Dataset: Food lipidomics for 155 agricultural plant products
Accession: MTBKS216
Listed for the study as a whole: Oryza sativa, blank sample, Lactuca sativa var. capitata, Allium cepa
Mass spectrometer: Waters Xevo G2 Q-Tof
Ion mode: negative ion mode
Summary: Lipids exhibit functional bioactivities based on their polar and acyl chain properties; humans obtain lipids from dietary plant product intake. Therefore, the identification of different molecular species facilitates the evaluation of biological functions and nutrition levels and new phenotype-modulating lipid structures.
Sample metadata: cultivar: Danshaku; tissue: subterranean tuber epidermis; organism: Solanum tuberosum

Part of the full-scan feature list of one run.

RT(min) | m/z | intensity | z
9.90 | 219.846 | 4.2e2 | -
9.90 | 160.842 | 1.2e2 | -
9.91 | 695.463 | 5.0e2 | -
9.91 | 299.202 | 3.8e2 | -
9.91 | 195.812 | 3.7e2 | -
9.91 | 144.880 | 3.3e2 | -
9.91 | 199.807 | 2.2e2 | -
9.91 | 322.709 | 3.2e2 | -
9.91 | 693.454 | 2.7e2 | -
9.91 | 319.231 | 2.6e2 | -
9.91 | 231.931 | 1.7e2 | -
9.92 | 221.849 | 1.9e2 | -
9.92 | 243.898 | 2.5e2 | -
9.93 | 293.179 | 1.1e2 | -
9.93 | 694.441 | 1.5e2 | -
9.94 | 136.052 | 1.4e2 | -
9.94 | 106.042 | 1.7e2 | -
9.94 | 107.025 | 1.2e2 | -
9.96 | 324.719 | 2.9e2 | -
9.96 | 261.887 | 2.7e2 | -
9.97 | 299.206 | 4.6e2 | -
9.97 | 255.825 | 2.1e2 | -
9.97 | 123.060 | 1.7e2 | -
9.97 | 144.883 | 5.6e2 | -
9.99 | 695.454 | 2.4e2 | -
9.99 | 696.471 | 1.9e2 | -
9.99 | 124.050 | 1.9e2 | -
9.99 | 221.839 | 1.8e2 | -
10.00 | 245.896 | 2.1e2 | -
10.01 | 300.202 | 1.4e2 | -
10.01 | 148.058 | 1.1e2 | -
10.01 | 695.478 | 4.1e2 | -
10.01 | 142.881 | 2.8e2 | -
10.02 | 162.892 | 4.2e2 | -
10.02 | 219.853 | 2.7e2 | -
10.03 | 672.469 | 2.7e2 | -
10.04 | 257.821 | 1.6e2 | -
10.04 | 299.200 | 5.4e2 | -
10.04 | 134.037 | 1.3e2 | -
10.04 | 181.941 | 1.2e2 | -
10.05 | 693.445 | 2.8e2 | -
10.05 | 157.932 | 1.1e2 | -
10.06 | 199.809 | 1.3e2 | -
10.06 | 695.459 | 2.7e2 | -
10.06 | 195.815 | 2.7e2 | -
10.07 | 695.469 | 3.8e2 | -
10.07 | 219.848 | 3.0e2 | -
10.07 | 101.934 | 2.0e2 | -
10.07 | 106.039 | 1.4e2 | -
10.08 | 189.865 | 1.2e2 | -
10.08 | 245.903 | 1.3e2 | -
10.09 | 142.884 | 3.2e2 | -
10.09 | 199.805 | 1.3e2 | -
10.10 | 693.454 | 2.4e2 | -
10.11 | 672.473 | 4.2e2 | -
10.11 | 299.865 | 1.1e2 | -
10.12 | 696.475 | 1.5e2 | -
10.12 | 671.464 | 3.5e2 | -
10.13 | 123.057 | 2.4e2 | -
10.14 | 669.449 | 1.1e2 | -
10.14 | 322.715 | 4.0e2 | -
10.15 | 146.968 | 4.4e2 | -
10.15 | 672.463 | 2.3e2 | -
10.15 | 221.842 | 2.1e2 | -
10.16 | 160.842 | 1.7e2 | -
10.16 | 697.466 | 2.0e2 | -
10.16 | 318.714 | 1.6e2 | -
10.17 | 128.032 | 3.5e2 | -
10.17 | 221.845 | 2.7e2 | -
10.17 | 197.806 | 4.4e2 | -
10.17 | 695.482 | 3.1e2 | -
10.17 | 259.820 | 1.7e2 | -
10.18 | 144.882 | 3.7e2 | -
10.18 | 322.721 | 2.4e2 | -
10.18 | 201.955 | 2.2e2 | -
10.18 | 485.290 | 1.4e2 | -
10.18 | 179.859 | 1.3e2 | -
10.19 | 146.965 | 3.4e2 | -
10.19 | 696.471 | 1.9e2 | -
10.20 | 134.035 | 1.7e2 | -
10.20 | 136.055 | 1.5e2 | -
10.20 | 193.852 | 1.2e2 | -
10.20 | 123.054 | 3.2e2 | -
10.21 | 158.973 | 4.5e2 | -
10.22 | 106.041 | 1.4e2 | -
10.22 | 160.893 | 1.4e2 | -
10.23 | 693.452 | 1.8e2 | -
10.23 | 121.038 | 1.8e2 | -
10.24 | 221.837 | 1.9e2 | -
10.25 | 109.043 | 3.2e2 | -
10.25 | 695.466 | 3.8e2 | -
10.25 | 320.718 | 3.4e2 | -
10.26 | 485.289 | 1.8e2 | -
10.27 | 219.847 | 3.4e2 | -
10.27 | 197.809 | 3.5e2 | -
10.27 | 322.715 | 3.2e2 | -
10.28 | 139.008 | 1.7e2 | -
10.29 | 138.029 | 1.7e2 | -
10.30 | 124.051 | 2.3e2 | -
10.30 | 142.882 | 4.9e2 | -
